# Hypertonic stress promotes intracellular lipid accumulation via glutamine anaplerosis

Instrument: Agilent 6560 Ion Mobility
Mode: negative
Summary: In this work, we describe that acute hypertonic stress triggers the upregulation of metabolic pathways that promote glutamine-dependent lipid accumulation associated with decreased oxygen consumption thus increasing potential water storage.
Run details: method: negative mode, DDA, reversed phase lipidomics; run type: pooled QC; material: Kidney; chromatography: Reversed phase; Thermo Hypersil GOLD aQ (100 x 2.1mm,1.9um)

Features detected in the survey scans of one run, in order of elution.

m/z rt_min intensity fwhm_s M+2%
251.078 1.10 3.2e4 7 -
266.089 1.11 3.2e4 8 -
282.084 1.11 2.5e4 8 -
243.062 1.13 3.3e4 7 -
150.042 1.13 1.4e4 7 -
241.083 1.14 9.5e4 8 -
267.076 1.14 3.5e4 8 -
135.031 1.14 1.4e4 8 -
180.066 1.16 1.5e4 7 -
164.071 1.17 3.1e4 6 -
203.083 1.18 1.4e4 6 -
187.042 1.25 1.3e4 6 -
235.171 1.29 1.8e4 8 -
242.176 1.30 5.8e4 9 -
353.233 1.36 1.6e4 10 -
333.207 1.41 1.5e4 10 -
374.245 1.41 1.4e4 10 -
221.154 1.47 2.6e4 9 -
329.047 1.47 1.7e4 8 14
293.176 1.48 1.1e5 8 4
236.105 1.48 5.8e4 8 -
112.985 1.48 2.0e4 41 -
309.171 1.48 1.5e4 8 -
195.139 1.54 1.2e4 10 -
248.973 1.59 1.8e4 43 -
297.153 3.36 1.3e4 22 -
522.328 3.72 1.6e4 13 -
311.169 3.72 5.9e4 22 -
319.228 3.75 2.1e4 21 -
498.263 3.78 2.7e4 16 -
772.503 3.80 2.1e4 18 20
780.562 3.89 1.5e4 16 -
523.324 3.95 5.3e4 17 -
496.304 3.95 2.5e4 22 -
506.337 3.96 6.3e6 26 -
507.338 3.96 3.5e6 16 3
921.663 3.96 1.2e5 12 17
112.985 3.96 5.8e4 34 -
967.668 3.96 2.7e4 12 21
460.328 3.96 6.0e5 17 5
574.321 3.96 1.7e4 27 -
524.325 3.97 1.6e4 14 -
512.299 3.98 2.3e4 20 -
619.289 3.98 1.4e4 21 -
786.519 4.05 1.8e4 17 -
911.597 4.09 1.1e4 13 -
999.649 4.10 2.7e4 16 20
474.263 4.11 1.6e4 17 -
985.612 4.13 1.7e4 13 -
538.316 4.18 1.6e5 17 -
588.331 4.18 5.5e4 19 -
612.330 4.18 2.3e4 15 -
326.188 4.18 1.6e4 17 -
293.179 4.20 1.2e4 16 -
325.184 4.21 7.7e4 17 -
478.294 4.21 2.7e4 17 -
961.612 4.23 1.4e4 26 19
524.279 4.23 1.8e5 18 -
450.263 4.23 6.1e4 24 -
135.031 4.23 1.4e4 21 -
614.346 4.34 1.9e4 22 -
500.279 4.45 4.0e5 19 -
527.298 4.46 2.6e4 22 -
564.331 4.48 3.6e4 23 -
621.304 4.57 2.8e4 20 -
526.295 4.60 8.7e4 22 -
524.335 4.60 1.3e4 15 -
476.278 4.61 2.5e4 24 -
339.200 4.68 5.6e4 18 7
597.304 4.73 2.6e4 20 -
590.346 4.81 3.1e4 27 -
522.284 4.85 2.3e4 17 -
509.288 4.90 3.5e4 23 -
534.365 4.96 5.3e4 11 8
616.361 4.96 1.2e4 23 -
480.309 4.99 9.8e4 14 5
502.294 4.99 6.7e4 27 -
540.331 5.00 7.6e5 13 5
1035.662 5.00 2.3e4 10 23
1061.677 5.00 1.9e4 13 -
1068.721 5.05 2.4e4 9 -
1062.681 5.05 1.2e4 13 -
1069.725 5.08 1.4e4 9 -
473.282 5.11 4.1e4 16 -
489.277 5.13 2.0e4 15 -
452.279 5.15 1.1e5 12 -
514.372 5.16 2.7e4 12 -
1006.685 5.17 2.2e4 16 -
573.391 5.18 1.0e6 13 6
1101.781 5.18 3.5e4 10 22
513.369 5.19 9.3e4 13 -
572.384 5.20 6.0e4 12 -
1094.737 5.20 4.6e4 10 22
1007.688 5.20 1.2e4 17 -
566.347 5.21 6.8e5 15 6
1087.693 5.23 1.7e4 11 -
999.641 5.25 1.2e4 18 -
528.309 5.27 6.6e4 21 -
485.338 5.33 3.0e5 10 5
484.331 5.34 1.9e4 11 -
